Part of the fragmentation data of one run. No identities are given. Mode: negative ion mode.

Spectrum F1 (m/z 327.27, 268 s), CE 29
Product m/z,rel. int.
170.92,443
184.95,59
197.04,58
201.04,78
208.97,45
213.16,105
229.10,28
291.28,195
292.29,35
309.19,999
310.16,179

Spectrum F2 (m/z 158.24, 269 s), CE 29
Product m/z,rel. int.
157.10,257
158.13,999

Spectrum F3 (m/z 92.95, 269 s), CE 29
Product m/z,rel. int.
73.88,1
89.96,3
92.78,999

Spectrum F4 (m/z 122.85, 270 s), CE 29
Product m/z,rel. int.
59.67,12
77.79,18
90.73,43
93.81,12
104.98,12
122.86,999

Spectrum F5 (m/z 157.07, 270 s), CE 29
Product m/z,rel. int.
111.98,5
112.99,22
129.01,8
139.10,15
157.08,999

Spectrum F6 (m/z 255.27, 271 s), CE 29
Product m/z,rel. int.
89.17,18
91.93,15
94.78,15
126.09,27
128.15,15
128.95,23
155.05,17
157.13,16
168.91,41
183.21,15
184.17,29
192.02,51
193.27,17
193.97,16
195.26,95
195.91,46
197.80,14
208.92,15
210.31,35
211.16,308
212.98,40
222.92,57
227.04,30
227.91,46
229.20,34
234.36,18
236.07,128
237.22,370
238.25,89
239.28,49
242.63,38
243.53,14
247.08,21
248.78,15
249.56,15
255.19,999

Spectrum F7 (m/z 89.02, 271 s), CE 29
Product m/z,rel. int.
88.03,164
88.72,999

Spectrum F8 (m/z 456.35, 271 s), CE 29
Product m/z,rel. int.
131.94,69
143.07,24
297.28,173
298.26,46
340.24,432
341.28,999
342.24,179
412.43,426
413.47,98
438.33,65
439.19,29

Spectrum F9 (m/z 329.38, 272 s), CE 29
Product m/z,rel. int.
126.90,27
139.07,42
157.11,68
167.06,30
170.93,999
172.06,91
201.11,130
211.07,98
212.21,21
213.22,33
227.15,32
229.05,120
230.17,25
249.14,25
267.37,26
284.10,33
285.21,47
288.85,24
291.39,61
293.16,609
294.37,90
309.35,151
310.21,206
311.18,558
312.27,120

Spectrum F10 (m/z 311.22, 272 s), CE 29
Product m/z,rel. int.
267.17,879
268.16,158
292.40,65
293.12,999
294.21,203

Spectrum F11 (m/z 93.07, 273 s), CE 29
Product m/z,rel. int.
60.94,1
61.93,1
92.71,999

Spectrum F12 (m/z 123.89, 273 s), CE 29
Product m/z,rel. int.
59.65,77
61.71,901
79.17,168
79.91,425
90.65,153
105.92,21
123.79,999

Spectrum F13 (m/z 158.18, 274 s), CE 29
Product m/z,rel. int.
138.89,6
158.14,999

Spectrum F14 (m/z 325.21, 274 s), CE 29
Product m/z,rel. int.
110.89,26
122.93,20
167.04,36
171.08,303
183.07,61
185.20,99
191.15,54
195.08,25
197.06,52
201.00,999
202.03,33
213.05,166
215.23,38
227.01,35
245.14,127
263.21,27
265.25,33
271.31,21
289.22,404
306.29,161
307.14,188

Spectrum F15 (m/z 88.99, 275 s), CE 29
Product m/z,rel. int.
70.92,1
88.80,999

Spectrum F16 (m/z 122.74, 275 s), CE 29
Product m/z,rel. int.
58.72,11
59.83,19
90.84,63
94.00,9
96.04,6
103.74,30
107.83,14
122.91,999

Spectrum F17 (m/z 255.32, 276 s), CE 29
Product m/z,rel. int.
80.86,34
98.72,16
124.90,27
151.92,11
153.99,76
155.10,31
156.03,41
156.95,14
167.10,30
172.14,17
183.11,99
186.99,27
191.28,34
192.06,12
193.09,65
195.01,90
195.97,11
210.41,65
211.17,262
212.27,42
221.91,38
222.98,27
225.07,17
226.59,98
228.22,41
234.25,40
235.92,82
237.07,511
238.20,125
239.33,71
239.96,18
241.08,20
247.85,12
249.15,65
255.22,999

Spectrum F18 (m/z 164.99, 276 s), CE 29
Product m/z,rel. int.
60.84,98
72.82,60
73.80,114
74.86,96
75.90,46
83.77,82
84.89,47
85.72,50
86.81,297
91.74,49
92.87,434
98.85,72
99.80,112
100.83,377
101.94,112
102.86,114
114.92,80
117.84,57
118.81,48
119.95,107
120.78,579
121.84,71
129.80,77
131.88,215
132.90,686
133.90,186
134.94,101
135.99,260
136.93,396
142.90,77
144.80,48
145.97,68
146.95,298
148.84,999
149.89,87
164.92,415

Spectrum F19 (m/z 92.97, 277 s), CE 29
Product m/z,rel. int.
60.94,1
92.80,999

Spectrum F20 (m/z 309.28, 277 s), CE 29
Product m/z,rel. int.
171.14,77
290.19,24
291.24,999
292.33,45

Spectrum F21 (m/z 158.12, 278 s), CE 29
Product m/z,rel. int.
112.90,9
139.04,8
158.08,999

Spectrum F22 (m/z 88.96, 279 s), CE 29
Product m/z,rel. int.
74.90,1
88.85,999

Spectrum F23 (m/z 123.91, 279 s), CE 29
Product m/z,rel. int.
61.66,649
79.57,598
80.86,42
90.81,217
96.91,54
104.62,46
123.81,999

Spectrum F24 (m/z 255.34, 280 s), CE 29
Product m/z,rel. int.
88.79,25
94.14,15
100.89,24
120.82,22
122.26,43
157.12,22
159.22,17
169.08,22
175.09,14
181.07,21
183.12,37
193.08,82
198.14,38
208.01,29
210.18,81
211.12,354
212.00,15
219.93,33
222.84,76
225.12,31
226.19,77
227.24,90
228.00,34
230.15,25
234.32,23
235.32,18
236.05,181
237.29,294
238.22,330
239.24,87
240.14,67
241.10,12
243.31,105
248.88,59
249.64,29
255.28,999

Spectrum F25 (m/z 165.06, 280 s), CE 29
Product m/z,rel. int.
59.94,76
60.72,133
70.81,104
73.88,199
74.81,151
82.89,36
83.80,141
86.85,156
87.78,81
89.90,55
91.77,89
92.83,597
93.79,45
99.98,284
100.95,505
101.84,152
102.86,161
113.88,36
114.74,58
116.76,79
117.86,65
118.76,108
119.92,161
120.77,522
121.93,128
131.99,110
132.99,912
134.02,300
135.02,103
135.97,294
136.93,557
145.92,84
146.89,404
148.78,999
149.92,134
165.04,490

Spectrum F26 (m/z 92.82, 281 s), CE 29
Product m/z,rel. int.
91.98,184
92.75,999

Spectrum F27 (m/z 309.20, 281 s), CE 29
Product m/z,rel. int.
170.95,33
211.11,107
291.12,999
292.20,32

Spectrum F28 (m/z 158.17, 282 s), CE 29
Product m/z,rel. int.
112.86,9
138.94,7
158.02,999

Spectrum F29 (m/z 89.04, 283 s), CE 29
Product m/z,rel. int.
87.78,81
88.76,999

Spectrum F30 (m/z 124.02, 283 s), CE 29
Product m/z,rel. int.
61.65,561
79.01,109
79.83,236
80.89,26
82.96,22
90.85,263
96.88,145
103.88,34
123.87,999

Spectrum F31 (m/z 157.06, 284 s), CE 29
Product m/z,rel. int.
113.01,10
139.01,10
156.93,999

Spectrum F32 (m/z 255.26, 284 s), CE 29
Product m/z,rel. int.
80.76,34
82.90,25
100.98,22
136.98,41
138.77,24
166.09,29
169.00,20
172.93,45
179.95,22
180.93,54
183.04,33
191.69,49
192.98,248
194.80,38
196.65,61
200.75,18
207.09,48
208.15,56
209.18,105
210.30,30
211.09,443
212.26,157
213.16,93
222.72,95
223.34,60
224.22,41
225.05,45
226.11,69
226.97,60
233.54,47
236.35,98
237.14,691
238.31,241
240.54,180
248.88,66
255.14,999

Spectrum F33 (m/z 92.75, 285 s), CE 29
Product m/z,rel. int.
91.87,135
92.81,999

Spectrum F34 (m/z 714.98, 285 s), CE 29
Product m/z,rel. int.
396.95,21
607.66,21
608.33,39
626.15,25
671.20,999
696.05,26

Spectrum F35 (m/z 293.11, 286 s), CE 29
Product m/z,rel. int.
221.17,339
236.03,999

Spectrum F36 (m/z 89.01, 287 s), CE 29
Product m/z,rel. int.
88.06,128
88.87,999

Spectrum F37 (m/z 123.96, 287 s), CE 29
Product m/z,rel. int.
61.82,601
68.91,23
79.07,115
79.82,346
81.00,30
90.68,310
92.58,33
96.69,42
104.90,71
108.81,52
123.82,999

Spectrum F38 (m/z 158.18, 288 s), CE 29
Product m/z,rel. int.
112.94,13
139.01,9
158.01,999

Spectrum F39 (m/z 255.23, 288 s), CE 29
Product m/z,rel. int.
134.04,24
144.03,24
154.17,36
165.24,24
183.58,32
192.91,46
195.12,81
209.29,26
210.00,77
210.91,158
211.96,72
214.35,32
223.00,23
228.14,45
235.96,210
237.16,999
238.26,165
248.82,34
255.33,661

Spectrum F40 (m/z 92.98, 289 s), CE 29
Product m/z,rel. int.
58.91,1
73.99,2
92.77,999

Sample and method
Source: Nicotiana tabacum
Strain: White Burley
Material: leaf
Method: LC-MS negative ion mode, Thermo LTQ
Title: M-CMV infected Nicotiana tabacum
Repository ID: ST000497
